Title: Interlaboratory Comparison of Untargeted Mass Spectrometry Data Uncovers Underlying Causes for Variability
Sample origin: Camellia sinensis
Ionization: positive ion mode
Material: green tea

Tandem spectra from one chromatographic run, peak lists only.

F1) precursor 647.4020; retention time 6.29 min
95.0880 = 0.02 / 184.0771 = 0.01 / 259.2073 = 0.01 / 389.3296 = 0.01 / 415.2091 = 0.01 / 435.3279 = 0.02 / 453.3371 = 1.00 / 453.3936 = 0.01 / 454.3396 = 0.40 / 455.3269 = 0.03 /
455.3509 = 0.03 / 471.3450 = 0.03 / 472.3496 = 0.02

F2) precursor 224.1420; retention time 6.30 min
58.0655 = 0.03 / 77.0377 = 0.03 / 79.0545 = 0.07 / 83.0845 = 0.03 / 91.0553 = 0.04 / 93.0707 = 0.32 / 94.0693 = 0.01 / 94.0782 = 0.02 / 97.9440 = 0.01 / 99.9714 = 0.01 /
100.1121 = 0.04 / 101.9499 = 0.10 / 102.9265 = 0.03 / 119.0489 = 0.02 / 121.0653 = 0.32 / 121.1040 = 0.01 / 122.0698 = 0.02 / 130.0701 = 0.01 / 137.9662 = 0.03 / 141.9355 = 0.01 /
142.9754 = 0.04 / 143.1185 = 0.03 / 143.9545 = 0.01 / 165.0549 = 1.00 / 166.0404 = 0.02 / 166.0581 = 0.12 / 182.9603 = 0.03 / 185.1308 = 0.02

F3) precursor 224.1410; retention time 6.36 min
60.0809 = 0.05 / 79.0546 = 0.07 / 83.0881 = 0.03 / 91.0569 = 0.03 / 93.0702 = 0.39 / 94.0723 = 0.04 / 99.9728 = 0.03 / 100.1112 = 0.06 / 101.9492 = 0.12 / 119.0481 = 0.03 /
120.0530 = 0.02 / 121.0652 = 0.35 / 122.0679 = 0.02 / 137.9650 = 0.04 / 164.0438 = 0.02 / 165.0557 = 1.00 / 165.0971 = 0.01 / 166.0608 = 0.08 / 166.0699 = 0.03 / 167.0586 = 0.03 /
182.9220 = 0.02 / 182.9598 = 0.03 / 185.0206 = 0.02 / 206.1490 = 0.02

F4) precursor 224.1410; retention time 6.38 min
58.0662 = 0.03 / 60.0817 = 0.02 / 77.0350 = 0.01 / 79.0538 = 0.08 / 91.0530 = 0.03 / 93.0702 = 0.36 / 94.0735 = 0.03 / 99.9714 = 0.02 / 100.1115 = 0.08 / 101.9511 = 0.15 /
102.9276 = 0.02 / 109.1034 = 0.01 / 113.0593 = 0.01 / 119.0498 = 0.04 / 121.0652 = 0.27 / 122.0717 = 0.03 / 137.9653 = 0.01 / 138.9700 = 0.03 / 140.0803 = 0.01 / 141.9323 = 0.01 /
142.9723 = 0.01 / 143.9570 = 0.01 / 148.0483 = 0.01 / 165.0550 = 1.00 / 165.0774 = 0.01 / 166.0567 = 0.08 / 182.9621 = 0.02

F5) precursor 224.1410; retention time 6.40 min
58.0658 = 0.04 / 79.0537 = 0.05 / 83.0873 = 0.02 / 91.0553 = 0.02 / 93.0699 = 0.32 / 94.0756 = 0.03 / 99.9664 = 0.01 / 100.1140 = 0.03 / 101.9517 = 0.10 / 105.0381 = 0.02 /
107.0846 = 0.02 / 119.0459 = 0.04 / 119.0541 = 0.03 / 121.0648 = 0.26 / 122.0664 = 0.02 / 137.9666 = 0.02 / 138.9688 = 0.02 / 141.9367 = 0.03 / 142.9796 = 0.04 / 143.1168 = 0.01 /
165.0308 = 0.01 / 165.0549 = 1.00 / 165.0837 = 0.01 / 166.0585 = 0.09 / 167.1040 = 0.01 / 182.9692 = 0.02 / 183.0935 = 0.01 / 208.1660 = 0.01

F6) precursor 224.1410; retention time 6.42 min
58.0658 = 0.02 / 79.0545 = 0.10 / 83.0857 = 0.02 / 91.0564 = 0.03 / 93.0710 = 0.28 / 94.0738 = 0.02 / 97.1004 = 0.02 / 100.1077 = 0.02 / 100.1176 = 0.02 / 101.9497 = 0.13 /
119.0486 = 0.04 / 121.0664 = 0.24 / 122.0699 = 0.03 / 138.9707 = 0.03 / 141.9344 = 0.02 / 143.1174 = 0.02 / 165.0555 = 1.00 / 166.0596 = 0.10 / 167.0590 = 0.01 / 182.9629 = 0.02 /
186.1833 = 0.03

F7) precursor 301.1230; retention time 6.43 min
99.0461 = 0.12 / 105.0318 = 0.37 / 135.1208 = 0.10 / 136.9348 = 0.10 / 147.0464 = 1.00 / 148.0525 = 0.22 / 159.1179 = 0.10 / 161.0992 = 0.10 / 181.0505 = 0.87 / 181.0741 = 0.12 /
187.9763 = 0.13 / 194.1029 = 0.11 / 212.2384 = 0.27 / 212.2517 = 0.10 / 218.9329 = 0.28 / 223.0723 = 0.23 / 240.2328 = 0.37 / 261.2090 = 0.13 / 261.9016 = 0.10 / 273.1421 = 0.14 /
299.1098 = 0.10

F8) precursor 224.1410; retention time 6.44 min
58.0646 = 0.03 / 60.0796 = 0.03 / 79.0552 = 0.09 / 83.0873 = 0.02 / 91.0549 = 0.02 / 92.0580 = 0.01 / 93.0702 = 0.36 / 94.0743 = 0.03 / 99.9702 = 0.02 / 101.9501 = 0.15 /
102.9258 = 0.03 / 107.0848 = 0.02 / 109.1002 = 0.01 / 119.0491 = 0.03 / 121.0657 = 0.31 / 122.0718 = 0.04 / 137.9614 = 0.05 / 142.9744 = 0.02 / 143.1167 = 0.04 / 165.0555 = 1.00 /
166.0600 = 0.08 / 180.1776 = 0.02 / 182.9629 = 0.02 / 186.1822 = 0.03

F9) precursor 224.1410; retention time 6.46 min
58.0659 = 0.02 / 60.0821 = 0.03 / 79.0555 = 0.09 / 83.0863 = 0.01 / 91.0539 = 0.02 / 93.0706 = 0.31 / 94.0729 = 0.03 / 99.9702 = 0.02 / 100.1132 = 0.05 / 101.9507 = 0.11 /
119.0497 = 0.07 / 119.0755 = 0.02 / 121.0647 = 0.29 / 122.0718 = 0.03 / 123.1202 = 0.01 / 137.9665 = 0.05 / 138.9691 = 0.01 / 141.9363 = 0.02 / 142.9765 = 0.02 / 143.1198 = 0.01 /
145.0471 = 0.01 / 147.0546 = 0.02 / 165.0550 = 1.00 / 166.0592 = 0.09 / 182.9625 = 0.01 / 183.9615 = 0.01 / 191.9123 = 0.02 / 209.7538 = 0.01

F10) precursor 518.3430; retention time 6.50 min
86.0959 = 0.01 / 104.1106 = 0.02 / 107.0867 = 0.01 / 125.0958 = 0.02 / 135.1156 = 0.02 / 171.0981 = 0.07 / 175.1517 = 0.02 / 184.0738 = 1.00 / 185.0772 = 0.06 / 186.0770 = 0.01 /
227.1288 = 0.04 / 231.2100 = 0.02 / 241.1947 = 0.05 / 245.1389 = 0.12 / 246.1351 = 0.01 / 259.2033 = 0.13 / 277.2118 = 0.02 / 333.2426 = 0.08 / 334.2451 = 0.02 / 363.0665 = 0.02 /
419.3228 = 0.02 / 465.3080 = 0.03 / 479.3033 = 0.01 / 481.1712 = 0.02 / 481.2564 = 0.01 / 500.3123 = 0.02 / 501.3192 = 0.03 / 503.3476 = 0.02

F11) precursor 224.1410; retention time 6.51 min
58.0662 = 0.03 / 60.0794 = 0.01 / 79.0545 = 0.12 / 83.0832 = 0.02 / 91.0520 = 0.03 / 93.0706 = 0.28 / 94.0732 = 0.03 / 96.0874 = 0.01 / 99.9699 = 0.03 / 100.1128 = 0.05 /
101.9503 = 0.15 / 102.9272 = 0.01 / 119.0499 = 0.06 / 120.0544 = 0.01 / 121.0658 = 0.30 / 135.1192 = 0.01 / 137.9678 = 0.01 / 138.9708 = 0.02 / 143.1194 = 0.01 / 165.0555 = 1.00 /
166.0601 = 0.08 / 167.0626 = 0.02 / 182.9610 = 0.02

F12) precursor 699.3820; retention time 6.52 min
699.3553 = 1.00 / 699.4359 = 0.01 / 699.4698 = 0.01
